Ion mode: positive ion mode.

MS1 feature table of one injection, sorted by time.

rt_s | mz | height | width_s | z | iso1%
1063 | 1142.743 | 3.4e1 | 5 | - | -
1063 | 659.617 | 3.2e1 | 5 | - | -
1063 | 1043.796 | 2.3e1 | 8 | - | -
1063 | 1168.729 | 1.5e1 | 4 | - | -
1063 | 466.425 | 1.4e1 | 4 | - | -
1064 | 538.531 | 5.5e1 | 6 | - | -
1064 | 644.611 | 5.3e1 | 13 | - | -
1064 | 401.940 | 5.2e1 | 4 | - | -
1064 | 548.514 | 3.9e1 | 9 | - | -
1064 | 629.566 | 3.7e1 | 5 | - | -
1064 | 551.532 | 3.6e1 | 7 | - | -
1064 | 561.510 | 3.2e1 | 5 | - | -
1064 | 841.795 | 3.1e1 | 11 | - | -
1064 | 583.588 | 3.1e1 | 6 | - | -
1064 | 599.525 | 3.0e1 | 6 | - | -
1064 | 854.821 | 2.1e1 | 4 | - | -
1064 | 1249.700 | 2.1e1 | 4 | - | -
1064 | 1174.670 | 1.6e1 | 4 | - | -
1064 | 482.462 | 1.6e1 | 5 | - | -
1064 | 1007.749 | 1.4e1 | 3 | - | -
1065 | 658.623 | 5.5e1 | 15 | - | -
1065 | 605.578 | 4.7e1 | 15 | - | -
1065 | 617.578 | 4.6e1 | 5 | - | -
1065 | 603.555 | 4.3e1 | 8 | - | -
1065 | 589.538 | 4.2e1 | 5 | - | -
1065 | 567.563 | 4.1e1 | 9 | - | -
1065 | 627.556 | 3.6e1 | 8 | - | -
1065 | 720.721 | 3.2e1 | 5 | - | -
1065 | 625.524 | 2.8e1 | 4 | - | -
1065 | 667.688 | 2.4e1 | 5 | - | -
1065 | 547.493 | 2.1e1 | 3 | - | -
1065 | 595.597 | 5.1e1 | 6 | - | -
1065 | 588.542 | 4.7e1 | 6 | - | -
1065 | 577.538 | 4.7e1 | 4 | - | -
1065 | 688.660 | 4.4e1 | 12 | - | -
1065 | 536.517 | 4.2e1 | 4 | - | -
1065 | 565.549 | 3.8e1 | 5 | - | -
1065 | 563.532 | 3.7e1 | 5 | - | -
1065 | 668.605 | 3.7e1 | 5 | - | -
1065 | 677.682 | 3.2e1 | 5 | - | -
1065 | 907.823 | 3.1e1 | 11 | - | -
1065 | 839.842 | 2.2e1 | 4 | - | -
1065 | 558.495 | 2.2e1 | 4 | - | -
1066 | 642.586 | 4.3e1 | 7 | - | -
1066 | 870.772 | 4.2e1 | 4 | - | -
1066 | 273.168 | 3.9e1 | 5 | - | -
1066 | 633.610 | 3.8e1 | 4 | - | -
1066 | 600.547 | 3.5e1 | 5 | - | -
1066 | 586.529 | 3.4e1 | 8 | - | -
1066 | 573.508 | 3.2e1 | 13 | - | -
1066 | 736.772 | 3.0e1 | 5 | - | -
1066 | 1382.730 | 2.9e1 | 4 | - | -
1066 | 657.594 | 2.9e1 | 3 | - | -
1066 | 572.509 | 2.9e1 | 8 | - | -
1066 | 521.484 | 2.5e1 | 4 | - | -
1066 | 687.663 | 2.1e1 | 3 | - | -
1066 | 1113.742 | 1.7e1 | 3 | - | -
1066 | 554.556 | 5.2e1 | 11 | - | -
1066 | 591.560 | 5.2e1 | 3 | - | -
1066 | 945.837 | 4.8e1 | 4 | - | -
1066 | 637.642 | 4.7e1 | 3 | - | -
1066 | 628.571 | 4.0e1 | 3 | - | -
1066 | 611.628 | 3.6e1 | 10 | - | -
1066 | 546.502 | 3.0e1 | 4 | - | -
1066 | 542.556 | 2.7e1 | 4 | - | -
1066 | 532.477 | 2.6e1 | 4 | - | -
1066 | 508.483 | 2.6e1 | 4 | - | -
1066 | 525.510 | 2.4e1 | 5 | - | -
1066 | 559.491 | 2.2e1 | 4 | - | -
1066 | 304.975 | 1.9e1 | 5 | - | -
1067 | 619.591 | 5.2e1 | 5 | - | -
1067 | 635.617 | 4.9e1 | 7 | - | -
1067 | 621.604 | 4.8e1 | 3 | - | -
1067 | 593.579 | 4.4e1 | 5 | - | -
1067 | 614.555 | 4.1e1 | 4 | - | -
1067 | 534.493 | 3.5e1 | 5 | - | -
1067 | 716.704 | 3.1e1 | 6 | - | -
1067 | 685.629 | 2.9e1 | 4 | - | -
1067 | 977.788 | 2.4e1 | 4 | - | -
1067 | 510.501 | 5.0e1 | 17 | - | -
1067 | 702.676 | 4.8e1 | 5 | - | -
1067 | 1178.784 | 3.8e1 | 2 | - | -
1068 | 665.672 | 3.9e1 | 14 | - | -
1068 | 413.268 | 3.6e1 | 7 | - | -
1068 | 514.524 | 2.2e1 | 3 | - | -
1068 | 543.452 | 2.2e1 | 4 | - | -
1068 | 714.683 | 3.3e1 | 6 | - | -
1069 | 105.956 | 5.3e1 | 7 | - | -
1069 | 100.012 | 4.7e1 | 3 | - | -
1069 | 114.014 | 3.1e1 | 2 | - | -
1070 | 389.808 | 4.4e1 | 2 | - | -
1070 | 375.792 | 4.2e1 | 4 | - | -
1071 | 160.976 | 1.4e1 | 5 | - | -
1071 | 114.970 | 3.1e1 | 3 | - | -
1071 | 147.971 | 2.4e1 | 4 | - | -
1072 | 163.993 | 2.7e1 | 9 | - | -
1072 | 212.887 | 2.5e1 | 4 | - | -
1072 | 171.992 | 3.7e1 | 3 | - | -
1072 | 458.737 | 3.5e1 | 5 | - | -
1072 | 413.737 | 2.8e1 | 6 | - | -
1072 | 124.960 | 2.5e1 | 7 | - | -
1072 | 360.799 | 1.7e1 | 5 | - | -
1072 | 252.919 | 1.2e1 | 3 | - | -
1073 | 425.761 | 5.1e1 | 4 | - | -
1073 | 342.808 | 3.5e1 | 4 | - | -
1073 | 311.821 | 2.1e1 | 4 | - | -
1073 | 225.889 | 1.9e1 | 5 | - | -
1073 | 588.671 | 1.3e1 | 3 | - | -
1073 | 397.740 | 4.3e1 | 2 | - | -
1073 | 133.928 | 3.7e1 | 3 | - | -
1073 | 283.911 | 2.8e1 | 3 | - | -
1073 | 176.971 | 1.5e1 | 10 | - | -
1074 | 479.717 | 1.4e1 | 4 | - | -
1074 | 195.997 | 1.4e1 | 6 | - | -
1074 | 377.791 | 1.3e1 | 4 | - | -
1074 | 158.004 | 1.5e1 | 5 | - | -
1075 | 199.982 | 3.5e1 | 4 | - | -
1075 | 156.968 | 4.1e1 | 6 | - | -
1075 | 259.884 | 3.7e1 | 4 | - | -
1075 | 126.964 | 3.1e1 | 6 | - | -
1075 | 111.518 | 1.8e1 | 5 | - | -
1075 | 609.639 | 1.0e1 | 6 | - | -
1076 | 275.888 | 5.5e1 | 6 | - | -
1076 | 145.933 | 5.0e1 | 6 | - | -
1076 | 117.938 | 2.4e1 | 5 | - | -
1076 | 140.992 | 2.3e1 | 5 | - | -
1076 | 363.782 | 2.1e1 | 4 | - | -
1076 | 408.783 | 4.6e1 | 4 | - | -
1077 | 155.986 | 2.3e1 | 8 | - | -
1077 | 170.977 | 1.0e1 | 9 | - | -
1077 | 144.987 | 2.8e1 | 5 | - | -
1077 | 350.863 | 2.7e1 | 6 | - | -
1077 | 304.886 | 2.6e1 | 11 | - | -
1077 | 127.963 | 1.7e1 | 6 | - | -
1078 | 210.924 | 4.4e1 | 2 | - | -
1078 | 110.520 | 3.5e1 | 14 | - | -
1078 | 127.456 | 2.5e1 | 5 | - | -
1078 | 500.754 | 1.8e1 | 6 | - | -
1078 | 140.963 | 1.8e1 | 4 | - | -
1078 | 148.469 | 1.2e1 | 12 | - | -
1078 | 134.472 | 1.1e1 | 4 | - | -
1078 | 146.978 | 2.4e1 | 10 | - | -
1078 | 576.668 | 1.6e1 | 4 | - | -
1078 | 457.761 | 1.5e1 | 4 | - | -
1078 | 339.837 | 1.2e1 | 7 | - | -
1079 | 385.825 | 5.4e1 | 7 | - | -
1079 | 452.778 | 1.1e1 | 4 | - | -
1079 | 172.960 | 1.8e1 | 4 | - | -
1079 | 574.653 | 1.3e1 | 4 | - | -
1080 | 309.837 | 2.2e1 | 4 | - | -
1080 | 232.947 | 1.1e1 | 3 | - | -
1080 | 133.971 | 2.1e1 | 12 | - | -
1080 | 256.892 | 2.1e1 | 6 | - | -
1080 | 145.984 | 1.7e1 | 4 | - | -
1080 | 131.931 | 1.3e1 | 6 | - | -
1080 | 599.692 | 1.2e1 | 4 | - | -
1081 | 142.964 | 5.4e1 | 10 | - | -
1081 | 139.967 | 4.4e1 | 6 | - | -
1081 | 310.847 | 4.4e1 | 23 | - | -
1081 | 156.972 | 4.3e1 | 4 | - | -
1081 | 410.773 | 3.1e1 | 8 | - | -
1081 | 426.849 | 2.0e1 | 4 | - | -
1081 | 195.923 | 1.7e1 | 3 | - | -
1081 | 191.925 | 1.4e1 | 5 | - | -
1081 | 217.870 | 1.0e1 | 4 | - | -
1081 | 185.961 | 4.4e1 | 10 | - | -
1081 | 338.841 | 3.9e1 | 7 | - | -
1081 | 503.765 | 1.6e1 | 4 | - | -
1081 | 541.693 | 1.0e1 | 4 | - | -
1082 | 210.927 | 3.9e1 | 7 | - | -
1082 | 145.936 | 3.1e1 | 4 | - | -
1082 | 125.471 | 2.1e1 | 14 | - | -
1082 | 427.768 | 1.9e1 | 6 | - | -
1082 | 225.894 | 1.6e1 | 6 | - | -
1082 | 332.882 | 1.6e1 | 2 | - | -
1082 | 129.955 | 1.2e1 | 3 | - | -
1082 | 455.769 | 3.5e1 | 8 | - | -
1082 | 386.832 | 3.0e1 | 7 | - | -
1082 | 249.391 | 2.3e1 | 5 | - | -
1082 | 136.463 | 1.5e1 | 9 | - | -
1082 | 311.845 | 1.4e1 | 4 | - | -
1082 | 530.685 | 1.2e1 | 5 | - | -
1082 | 308.855 | 1.1e1 | 7 | - | -
1083 | 451.793 | 2.1e1 | 6 | - | -
1083 | 490.727 | 1.3e1 | 4 | - | -
1083 | 140.959 | 2.7e1 | 6 | - | -
1083 | 185.918 | 2.3e1 | 11 | - | -
1083 | 134.476 | 1.5e1 | 8 | - | -
1083 | 176.971 | 1.3e1 | 3 | - | -
1083 | 579.655 | 1.1e1 | 5 | - | -
1083 | 127.967 | 1.1e1 | 5 | - | -
1083 | 465.748 | 1.1e1 | 4 | - | -
1084 | 131.971 | 2.6e1 | 14 | - | -
1084 | 223.910 | 2.3e1 | 7 | - | -
1084 | 100.507 | 1.6e1 | 13 | - | -
1084 | 572.687 | 1.4e1 | 6 | - | -
1084 | 270.889 | 1.3e1 | 4 | - | -
1084 | 263.862 | 2.6e1 | 6 | - | -
1084 | 117.935 | 2.3e1 | 7 | - | -
1084 | 187.959 | 1.7e1 | 3 | - | -
